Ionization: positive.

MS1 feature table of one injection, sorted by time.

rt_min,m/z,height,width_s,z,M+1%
3.67,102.096,1.9e1,7,-,-
3.68,147.052,2.8e1,4,-,-
3.68,409.220,1.2e1,4,-,-
3.68,110.024,1.1e1,5,-,-
3.69,114.975,1.1e1,4,-,-
3.70,113.100,4.6e1,3,-,-
3.70,773.231,3.6e1,2,-,-
3.70,112.022,1.1e1,7,-,-
3.71,130.972,3.0e1,7,-,-
3.73,407.181,2.5e1,4,-,-
3.74,727.215,5.1e1,3,-,-
3.74,130.969,3.2e1,7,-,-
3.75,637.145,2.2e1,4,-,-
3.75,100.511,1.1e1,3,-,-
3.75,637.158,2.1e1,4,-,-
3.76,391.207,1.8e1,4,-,-
3.77,743.210,5.3e1,3,-,-
3.78,248.040,5.5e1,4,-,-
3.78,249.044,3.4e1,4,-,-
3.78,451.135,2.0e1,3,-,-
3.78,204.013,1.3e1,4,-,-
3.80,318.210,4.2e1,4,-,-
3.80,1795.352,2.6e1,5,-,-
3.80,558.264,2.5e1,4,-,-
3.80,598.138,2.1e1,3,-,-
3.80,131.106,1.1e1,5,-,-
3.81,582.697,6.0e1,5,-,-
3.81,782.183,4.3e1,4,-,-
3.81,682.083,1.2e1,4,-,-
3.81,675.084,1.1e1,4,-,-
3.81,172.106,2.0e1,3,-,-
3.83,113.970,3.5e1,3,-,-
3.83,431.289,3.1e1,5,-,-
3.84,634.577,1.5e1,4,-,-
3.85,635.079,5.7e1,7,-,-
3.85,407.180,5.1e1,5,-,-
3.85,680.074,3.5e1,5,-,-
3.85,102.096,1.5e1,6,-,-
3.85,474.270,1.3e1,3,-,-
3.86,318.039,2.1e1,6,-,-
3.86,600.125,5.2e1,3,-,-
3.86,302.216,3.7e1,4,-,-
3.87,1147.313,4.4e1,2,-,-
3.87,599.621,3.9e1,3,-,-
3.87,604.153,1.1e1,4,-,-
3.88,1182.227,3.9e1,3,-,-
3.88,625.178,2.5e1,3,-,-
3.91,524.170,4.5e1,3,-,-
3.91,177.065,2.7e1,3,-,-
3.91,463.193,2.3e1,4,-,-
3.91,459.239,1.6e1,2,-,-
3.91,441.211,1.4e1,4,-,-
3.91,431.278,1.4e1,4,-,-
3.92,649.123,2.6e1,3,-,-
3.93,644.166,4.1e1,3,-,-
3.95,201.013,1.2e1,2,-,-
3.96,130.972,2.5e1,6,-,-
3.97,325.151,2.9e1,3,-,-
3.97,115.968,1.2e1,5,-,-
3.97,640.284,5.9e1,6,-,-
3.97,640.788,2.2e1,4,-,-
3.97,147.046,1.4e1,4,-,-
3.99,432.010,3.9e1,3,-,-
3.99,435.989,3.8e1,6,-,-
3.99,128.956,2.5e1,17,-,-
3.99,111.020,2.3e1,14,-,-
3.99,186.966,2.1e1,5,-,-
4.00,158.008,1.5e1,10,-,-
4.01,592.269,3.0e1,3,-,-
4.01,155.003,1.9e1,5,-,-
4.01,186.962,1.8e1,4,-,-
4.02,158.968,5.4e1,6,-,-
4.02,353.060,5.2e1,4,-,-
4.02,352.180,3.5e1,5,-,-
4.03,660.813,5.2e1,2,-,-
4.03,357.123,3.1e1,3,-,-
4.03,561.045,2.6e1,4,-,-
4.03,403.263,2.4e1,3,-,-
4.03,127.078,4.3e1,2,-,-
4.03,416.239,2.7e1,4,-,-
4.04,112.020,1.2e1,10,-,-
4.05,433.127,4.4e1,4,-,-
4.05,665.091,3.2e1,3,-,-
4.05,619.091,3.1e1,4,-,-
4.05,1746.375,1.5e1,2,-,-
4.07,475.282,2.3e1,3,-,-
4.09,431.264,2.9e1,2,-,-
4.09,130.971,2.4e1,5,-,-
4.10,186.962,1.5e1,5,-,-
4.11,401.165,1.7e1,4,-,-
4.12,313.100,1.3e1,3,-,-
4.14,102.095,2.2e1,16,-,-
4.14,587.149,5.9e1,4,-,-
4.14,1153.294,1.9e1,3,-,-
4.14,141.055,1.6e1,3,-,-
4.15,1151.302,3.8e1,2,-,-
4.15,1132.344,1.8e1,2,-,-
4.15,901.160,1.7e1,3,1,47
4.16,1747.396,4.6e1,3,1,64
4.16,330.557,2.7e1,4,-,-
